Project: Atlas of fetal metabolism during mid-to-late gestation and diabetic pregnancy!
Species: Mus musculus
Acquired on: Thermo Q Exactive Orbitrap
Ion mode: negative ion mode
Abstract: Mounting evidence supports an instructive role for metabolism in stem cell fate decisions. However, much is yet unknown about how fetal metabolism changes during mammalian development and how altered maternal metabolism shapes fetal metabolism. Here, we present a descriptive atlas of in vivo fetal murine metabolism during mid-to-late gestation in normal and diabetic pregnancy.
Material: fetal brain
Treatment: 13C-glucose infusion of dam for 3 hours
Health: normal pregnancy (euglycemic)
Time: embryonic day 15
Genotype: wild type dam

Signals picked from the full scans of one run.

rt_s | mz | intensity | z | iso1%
1133 | 658.665 | 7.7e4 | - | -
1133 | 72.951 | 7.6e4 | - | -
1133 | 580.691 | 7.5e4 | - | -
1133 | 236.847 | 6.8e4 | - | -
1133 | 340.812 | 6.6e4 | - | -
1133 | 154.936 | 6.5e4 | - | -
1133 | 236.823 | 6.2e4 | - | -
1133 | 198.830 | 6.1e4 | - | -
1133 | 154.907 | 6.1e4 | - | -
1133 | 116.965 | 5.8e4 | - | -
1133 | 119.000 | 5.7e4 | - | -
1133 | 522.751 | 5.7e4 | - | -
1133 | 220.851 | 5.3e4 | - | -
1133 | 236.762 | 5.3e4 | - | -
1133 | 401.782 | 5.2e4 | - | -
1133 | 196.924 | 5.1e4 | - | -
1133 | 676.636 | 4.6e4 | 1 | 59
1133 | 219.881 | 4.6e4 | - | -
1133 | 115.015 | 4.4e4 | - | -
1133 | 138.959 | 4.3e4 | - | -
1133 | 340.828 | 4.2e4 | - | -
1133 | 154.920 | 4.1e4 | - | -
1133 | 362.858 | 4.1e4 | - | -
1133 | 660.664 | 4.0e4 | - | -
1133 | 114.979 | 3.8e4 | - | -
1133 | 158.910 | 3.6e4 | - | -
1133 | 341.819 | 3.2e4 | - | -
1133 | 310.837 | 3.1e4 | - | -
1133 | 244.892 | 3.0e4 | - | -
1133 | 497.740 | 3.0e4 | - | -
1133 | 280.849 | 3.0e4 | - | -
1133 | 614.637 | 3.0e4 | - | -
1133 | 138.896 | 2.9e4 | - | -
1133 | 240.862 | 2.9e4 | - | -
1133 | 354.827 | 2.8e4 | - | -
1133 | 139.993 | 2.8e4 | - | -
1133 | 184.989 | 2.8e4 | - | -
1133 | 384.840 | 2.7e4 | - | -
1133 | 363.826 | 2.7e4 | - | -
1133 | 758.621 | 2.7e4 | - | -
1133 | 95.995 | 2.5e4 | - | -
1133 | 619.676 | 2.3e4 | - | -
1133 | 301.847 | 2.3e4 | - | -
1133 | 714.592 | 2.2e4 | - | -
1133 | 874.486 | 2.0e4 | - | -
1133 | 856.512 | 2.0e4 | - | -
1133 | 798.575 | 2.0e4 | - | -
1133 | 263.871 | 1.6e4 | - | -
1137 | 474.727 | 2.4e5 | - | -
1137 | 536.727 | 2.4e5 | - | -
1137 | 141.972 | 2.1e5 | - | -
1137 | 115.974 | 2.0e5 | - | -
1137 | 242.894 | 2.0e5 | - | -
1137 | 116.962 | 2.0e5 | - | -
1137 | 496.709 | 1.9e5 | - | -
1137 | 116.991 | 1.8e5 | - | -
1137 | 240.856 | 1.5e5 | - | -
1137 | 430.737 | 1.4e5 | - | -
1137 | 360.860 | 1.4e5 | - | -
1137 | 382.842 | 1.4e5 | - | -
1137 | 160.926 | 1.3e5 | - | -
1137 | 116.961 | 1.2e5 | - | -
1137 | 512.682 | 1.2e5 | - | -
1137 | 232.904 | 1.1e5 | - | -
1137 | 476.725 | 1.1e5 | - | -
1137 | 538.725 | 1.1e5 | 1 | 18
1137 | 558.709 | 1.1e5 | 1 | 22
1137 | 116.969 | 1.0e5 | - | -
1137 | 182.937 | 1.0e5 | - | -
1137 | 636.683 | 1.0e5 | - | -
1137 | 174.922 | 9.5e4 | - | -
1137 | 160.955 | 9.0e4 | - | -
1137 | 574.683 | 9.0e4 | - | -
1137 | 154.894 | 8.2e4 | - | -
1137 | 116.975 | 7.7e4 | - | -
1137 | 498.707 | 7.5e4 | - | -
1137 | 155.917 | 7.3e4 | - | -
1137 | 116.942 | 6.5e4 | - | -
1137 | 392.782 | 6.4e4 | - | -
1137 | 161.001 | 6.3e4 | - | -
1137 | 202.916 | 6.3e4 | - | -
1137 | 150.958 | 6.0e4 | - | -
1137 | 179.909 | 5.9e4 | - | -
1137 | 202.900 | 5.8e4 | - | -
1137 | 576.681 | 5.6e4 | 1 | 35
1137 | 432.735 | 5.5e4 | - | -
1137 | 598.727 | 4.6e4 | - | -
1137 | 138.923 | 4.6e4 | - | -
1137 | 296.822 | 4.3e4 | - | -
1137 | 440.768 | 4.1e4 | - | -
1137 | 500.769 | 3.7e4 | - | -
1137 | 314.849 | 3.7e4 | - | -
1137 | 303.824 | 3.7e4 | - | -
1137 | 516.718 | 3.4e4 | - | -
1137 | 74.972 | 3.2e4 | - | -
1137 | 444.778 | 3.2e4 | - | -
1137 | 357.793 | 3.2e4 | - | -
1137 | 378.767 | 2.9e4 | - | -
1137 | 134.924 | 2.9e4 | - | -
1137 | 720.664 | 2.9e4 | - | -
1137 | 650.594 | 2.6e4 | - | -
1137 | 836.529 | 2.2e4 | - | -
1137 | 220.972 | 2.0e4 | - | -
1137 | 138.982 | 1.9e4 | - | -
1137 | 478.724 | 1.9e4 | - | -
1137 | 94.969 | 1.9e4 | - | -
1137 | 194.935 | 1.9e4 | - | -
1140 | 116.992 | 1.9e5 | - | -
1140 | 160.969 | 1.2e5 | - | -
1140 | 194.948 | 1.1e5 | - | -
1140 | 198.933 | 9.5e4 | - | -
1140 | 159.005 | 9.3e4 | - | -
1140 | 116.963 | 8.9e4 | - | -
1140 | 236.899 | 8.1e4 | - | -
1140 | 159.964 | 7.9e4 | - | -
1140 | 674.638 | 7.8e4 | - | -
1140 | 514.681 | 7.1e4 | - | -
1140 | 154.934 | 6.9e4 | - | -
1140 | 154.892 | 6.5e4 | - | -
1140 | 161.003 | 6.5e4 | - | -
1140 | 160.953 | 6.2e4 | - | -
1140 | 612.638 | 5.6e4 | - | -
1140 | 266.009 | 5.5e4 | - | -
1140 | 598.663 | 5.4e4 | - | -
1140 | 638.681 | 5.2e4 | - | -
1140 | 72.985 | 5.1e4 | - | -
1140 | 182.909 | 4.9e4 | - | -
1140 | 198.980 | 4.5e4 | - | -
1140 | 298.875 | 3.9e4 | - | -
1140 | 736.638 | 3.8e4 | - | -
1140 | 276.894 | 3.7e4 | - | -
1140 | 566.695 | 3.5e4 | - | -
1140 | 220.920 | 3.5e4 | - | -
1140 | 179.928 | 3.4e4 | - | -
1140 | 198.916 | 3.1e4 | - | -
1140 | 698.618 | 3.1e4 | - | -
1140 | 210.880 | 2.9e4 | - | -
1140 | 287.851 | 2.9e4 | - | -
1140 | 238.884 | 2.9e4 | - | -
1140 | 138.990 | 2.9e4 | - | -
1140 | 222.019 | 2.9e4 | - | -
1140 | 139.991 | 2.8e4 | - | -
1140 | 616.673 | 2.6e4 | - | -
1140 | 622.707 | 2.5e4 | - | -
1140 | 628.663 | 2.4e4 | - | -
1140 | 154.863 | 2.4e4 | - | -
1140 | 620.645 | 2.2e4 | - | -
1140 | 120.960 | 2.2e4 | - | -
1140 | 234.902 | 1.9e4 | - | -
1143 | 116.954 | 1.8e5 | - | -
1143 | 198.872 | 9.7e4 | - | -
1143 | 72.961 | 9.1e4 | - | -
1143 | 634.620 | 4.6e4 | - | -
1143 | 176.937 | 4.1e4 | - | -
1143 | 696.620 | 4.0e4 | - | -
1143 | 508.731 | 3.4e4 | - | -
1143 | 727.619 | 2.3e4 | - | -
1143 | 736.573 | 1.8e4 | - | -
1143 | 555.705 | 1.7e4 | - | -
1147 | 116.925 | 1.4e5 | - | -
1147 | 156.938 | 8.3e4 | - | -
1147 | 160.941 | 7.0e4 | - | -
1147 | 116.966 | 4.6e4 | - | -
1147 | 796.576 | 3.2e4 | - | -
1147 | 627.664 | 3.0e4 | - | -
1147 | 659.664 | 2.7e4 | - | -
1147 | 575.682 | 2.5e4 | - | -
1147 | 220.927 | 2.2e4 | - | -
1147 | 872.487 | 2.0e4 | - | -
1151 | 182.899 | 4.2e4 | - | -
1151 | 635.651 | 3.7e4 | - | -
1151 | 567.695 | 2.6e4 | - | -
1151 | 834.531 | 2.2e4 | - | -
1151 | 237.133 | 1.7e4 | - | -
1151 | 686.628 | 1.6e4 | - | -
1151 | 802.581 | 1.4e4 | - | -
1154 | 72.975 | 5.9e4 | - | -
1157 | 72.976 | 1.4e4 | - | -
1161 | 182.997 | 2.5e4 | - | -
1161 | 72.964 | 2.4e4 | - | -
1161 | 184.951 | 2.4e4 | - | -
1161 | 818.557 | 1.5e4 | - | -
1164 | 525.704 | 2.0e4 | - | -
1164 | 125.958 | 1.6e4 | - | -
1171 | 182.946 | 2.7e4 | - | -
1171 | 178.902 | 1.4e4 | - | -
1178 | 182.979 | 2.6e4 | - | -
1178 | 396.794 | 2.1e4 | - | -
1178 | 470.759 | 1.5e4 | - | -
1178 | 478.724 | 1.2e4 | - | -
1181 | 370.803 | 1.8e4 | - | -
1185 | 183.028 | 6.2e4 | - | -
1185 | 392.772 | 1.7e4 | - | -
1185 | 496.752 | 1.4e4 | - | -
1188 | 272.837 | 1.6e4 | - | -
1188 | 117.953 | 1.6e4 | - | -
1188 | 270.848 | 1.4e4 | - | -
1192 | 254.862 | 5.4e4 | - | -
1192 | 183.030 | 4.2e4 | - | -
1192 | 298.875 | 3.3e4 | - | -
1192 | 380.821 | 1.9e4 | - | -
1192 | 336.807 | 1.8e4 | - | -
1192 | 185.028 | 1.5e4 | - | -
1195 | 382.816 | 3.7e4 | - | -
1195 | 376.798 | 2.4e4 | - | -
1195 | 266.892 | 1.7e4 | - | -
1195 | 442.767 | 1.5e4 | - | -
1195 | 324.855 | 1.3e4 | - | -
1195 | 256.895 | 1.2e4 | - | -
1199 | 120.971 | 1.8e5 | - | -
1199 | 210.925 | 5.5e4 | - | -
1199 | 304.868 | 5.0e4 | - | -
1199 | 278.876 | 3.6e4 | - | -
1199 | 360.824 | 2.6e4 | - | -
1199 | 448.787 | 2.4e4 | - | -
1199 | 320.833 | 2.4e4 | - | -
1199 | 364.847 | 1.5e4 | - | -
1199 | 338.843 | 1.5e4 | - | -
1199 | 256.862 | 1.4e4 | - | -
1199 | 426.794 | 1.4e4 | - | -
1199 | 169.085 | 1.4e4 | - | -
1199 | 118.007 | 1.3e4 | - | -
1199 | 192.914 | 1.3e4 | - | -
1199 | 386.825 | 1.2e4 | - | -
1202 | 326.850 | 7.1e4 | - | -
1202 | 216.930 | 4.5e4 | - | -
1202 | 366.842 | 2.5e4 | - | -
1202 | 282.902 | 2.4e4 | - | -
1202 | 222.909 | 2.3e4 | - | -
1202 | 174.917 | 1.4e4 | - | -
1202 | 328.848 | 1.3e4 | - | -
1202 | 103.997 | 1.2e4 | - | -
1206 | 270.892 | 5.4e4 | - | -
1206 | 250.917 | 2.4e4 | - | -
1206 | 310.884 | 1.5e4 | - | -
1206 | 352.840 | 1.4e4 | - | -
1206 | 306.002 | 1.3e4 | - | -
1209 | 244.905 | 1.2e5 | - | -
1209 | 238.888 | 5.7e4 | - | -
1209 | 370.851 | 2.6e4 | - | -
1209 | 432.813 | 1.6e4 | - | -
1209 | 287.991 | 1.5e4 | - | -
1209 | 388.852 | 1.4e4 | - | -
1209 | 292.874 | 1.3e4 | - | -
1213 | 310.876 | 4.8e4 | - | -
1213 | 288.894 | 2.9e4 | - | -
1213 | 330.858 | 2.3e4 | - | -
1213 | 344.850 | 2.3e4 | - | -
1213 | 304.859 | 1.8e4 | - | -
1213 | 327.984 | 1.5e4 | - | -
1213 | 322.870 | 1.3e4 | - | -
1216 | 350.868 | 1.7e4 | - | -
1216 | 325.183 | 1.5e4 | - | -
1220 | 392.832 | 1.8e4 | - | -
1223 | 182.987 | 6.9e4 | - | -
1223 | 316.891 | 1.3e4 | - | -
1227 | 183.028 | 5.3e4 | - | -
1234 | 122.966 | 1.9e5 | - | -
1234 | 182.956 | 7.4e4 | - | -
1234 | 260.922 | 1.2e4 | - | -
1237 | 182.937 | 7.9e4 | - | -
1237 | 184.953 | 1.7e4 | - | -
1237 | 94.969 | 1.5e4 | - | -
1241 | 294.910 | 4.0e4 | - | -
1244 | 182.896 | 5.1e4 | - | -
1244 | 184.988 | 2.6e4 | - | -
1244 | 118.950 | 1.5e4 | - | -
1248 | 200.956 | 5.9e4 | - | -
1248 | 266.928 | 2.4e4 | - | -
1248 | 300.915 | 1.6e4 | - | -
1248 | 171.959 | 1.5e4 | - | -
1251 | 376.859 | 3.1e4 | - | -
1251 | 296.881 | 1.8e4 | - | -
1255 | 184.966 | 1.1e5 | - | -
1255 | 140.976 | 9.0e4 | - | -
1255 | 158.942 | 1.8e4 | - | -
1258 | 160.963 | 2.1e4 | - | -
1258 | 78.957 | 1.6e4 | - | -
1272 | 194.951 | 1.2e5 | - | -
1272 | 182.987 | 6.6e4 | - | -
1272 | 251.946 | 2.5e4 | - | -
1272 | 300.903 | 1.3e4 | - | -
1272 | 288.885 | 1.2e4 | - | -
1276 | 447.994 | 1.3e4 | - | -
1279 | 234.944 | 3.4e4 | - | -
1279 | 176.940 | 2.4e4 | - | -
1279 | 315.884 | 1.7e4 | - | -
1279 | 255.917 | 1.6e4 | - | -
1279 | 198.948 | 1.6e4 | - | -
1283 | 182.956 | 6.3e4 | - | -
1283 | 178.974 | 2.7e4 | - | -
1283 | 342.871 | 1.2e4 | - | -
1286 | 183.029 | 4.9e4 | - | -
1286 | 224.914 | 1.3e4 | - | -
1290 | 354.877 | 5.5e4 | - | -
1290 | 133.017 | 1.4e4 | - | -
1293 | 154.958 | 5.7e4 | - | -
1293 | 336.866 | 2.6e4 | - | -
1293 | 276.900 | 2.0e4 | - | -
1293 | 288.069 | 1.5e4 | - | -
1297 | 182.898 | 4.5e4 | - | -
1300 | 232.948 | 2.1e4 | - | -
1300 | 184.934 | 1.9e4 | - | -
1300 | 96.958 | 1.4e4 | - | -
1304 | 172.969 | 2.4e5 | - | -
1304 | 254.918 | 1.5e5 | - | -
1304 | 154.971 | 3.9e4 | - | -
1304 | 182.980 | 2.7e4 | - | -
1304 | 194.963 | 1.8e4 | - | -
1304 | 372.875 | 1.7e4 | - | -
1304 | 328.886 | 1.7e4 | - | -
1304 | 142.961 | 1.6e4 | - | -
1307 | 182.946 | 2.4e4 | - | -
1307 | 234.931 | 1.7e4 | - | -
1307 | 168.947 | 1.2e4 | - | -
1310 | 152.982 | 2.5e4 | - | -
1314 | 370.891 | 1.2e4 | - | -
1317 | 168.960 | 3.8e4 | - | -
1317 | 252.943 | 2.3e4 | - | -
1317 | 212.949 | 1.9e4 | - | -
1317 | 312.909 | 1.4e4 | - | -
1321 | 192.974 | 1.7e4 | - | -
1321 | 182.981 | 1.5e4 | - | -
1324 | 182.987 | 6.3e4 | - | -
1324 | 182.896 | 4.6e4 | - | -
1328 | 250.946 | 2.4e5 | - | -
1328 | 254.930 | 1.9e4 | - | -
1328 | 182.998 | 1.5e4 | - | -
1328 | 166.060 | 1.5e4 | - | -
1331 | 134.984 | 6.4e4 | - | -
1331 | 173.969 | 1.3e4 | - | -
1335 | 90.970 | 2.3e5 | - | -
1335 | 243.979 | 3.5e4 | - | -
1335 | 276.925 | 1.6e4 | - | -
1338 | 134.959 | 5.3e4 | - | -
1338 | 292.915 | 1.7e4 | - | -
1341 | 183.029 | 6.2e4 | - | -
1341 | 123.945 | 5.1e4 | - | -
1341 | 83.023 | 4.5e4 | - | -
1341 | 105.934 | 3.1e4 | - | -
1341 | 113.034 | 2.3e4 | - | -
1341 | 164.045 | 1.2e4 | - | -
1345 | 114.950 | 4.1e4 | - | -
1345 | 107.023 | 2.1e4 | - | -
1348 | 182.899 | 2.6e4 | - | -
1348 | 140.045 | 1.6e4 | - | -
1352 | 176.934 | 4.9e4 | - | -
1352 | 148.960 | 2.8e4 | - | -
1352 | 148.050 | 2.4e4 | - | -
1352 | 122.034 | 2.3e4 | - | -
1352 | 95.023 | 1.6e4 | - | -
1352 | 166.060 | 1.6e4 | - | -
1352 | 172.975 | 1.2e4 | - | -
1355 | 74.992 | 6.3e4 | - | -
1355 | 125.034 | 3.0e4 | - | -
1355 | 280.904 | 2.7e4 | - | -
1355 | 268.070 | 2.4e4 | - | -
1355 | 256.890 | 2.3e4 | - | -
1355 | 134.034 | 2.0e4 | - | -
1355 | 214.932 | 1.8e4 | - | -
1355 | 190.917 | 1.6e4 | - | -
1355 | 132.983 | 1.6e4 | - | -
1355 | 99.018 | 1.5e4 | - | -
1355 | 108.019 | 1.4e4 | - | -
1355 | 82.028 | 1.4e4 | - | -
1355 | 165.942 | 1.3e4 | - | -
1355 | 124.050 | 1.2e4 | - | -
1359 | 156.941 | 2.0e5 | - | -
1359 | 222.914 | 1.2e5 | - | -
1359 | 140.964 | 1.1e5 | 1 | 13
1359 | 180.957 | 8.7e4 | 1 | 17
1359 | 246.929 | 5.9e4 | 1 | 14
1359 | 136.050 | 3.8e4 | - | -
1359 | 262.907 | 3.1e4 | - | -
1359 | 158.974 | 2.3e4 | - | -
1359 | 188.953 | 2.2e4 | - | -
1359 | 305.993 | 2.1e4 | - | -
1359 | 137.034 | 2.0e4 | - | -
1359 | 306.896 | 2.0e4 | - | -
1359 | 110.034 | 1.7e4 | - | -
1359 | 284.047 | 1.3e4 | - | -
1359 | 152.045 | 1.3e4 | - | -
1359 | 238.947 | 1.2e4 | - | -
1359 | 112.934 | 1.2e4 | - | -
1362 | 188.938 | 1.5e5 | - | -
1362 | 106.039 | 8.4e4 | - | -
1362 | 166.956 | 6.8e4 | - | -
1362 | 109.039 | 6.8e4 | - | -
1362 | 206.948 | 6.2e4 | - | -
1362 | 162.959 | 4.1e4 | - | -
1362 | 328.877 | 2.6e4 | - | -
1362 | 312.901 | 2.1e4 | - | -
1362 | 132.055 | 2.1e4 | - | -
1362 | 334.893 | 1.8e4 | - | -
1362 | 97.039 | 1.8e4 | - | -
1362 | 182.982 | 1.6e4 | - | -
1362 | 150.936 | 1.2e4 | - | -
1366 | 228.931 | 1.1e5 | - | -
1366 | 294.902 | 3.1e4 | - | -
1366 | 377.981 | 2.3e4 | - | -
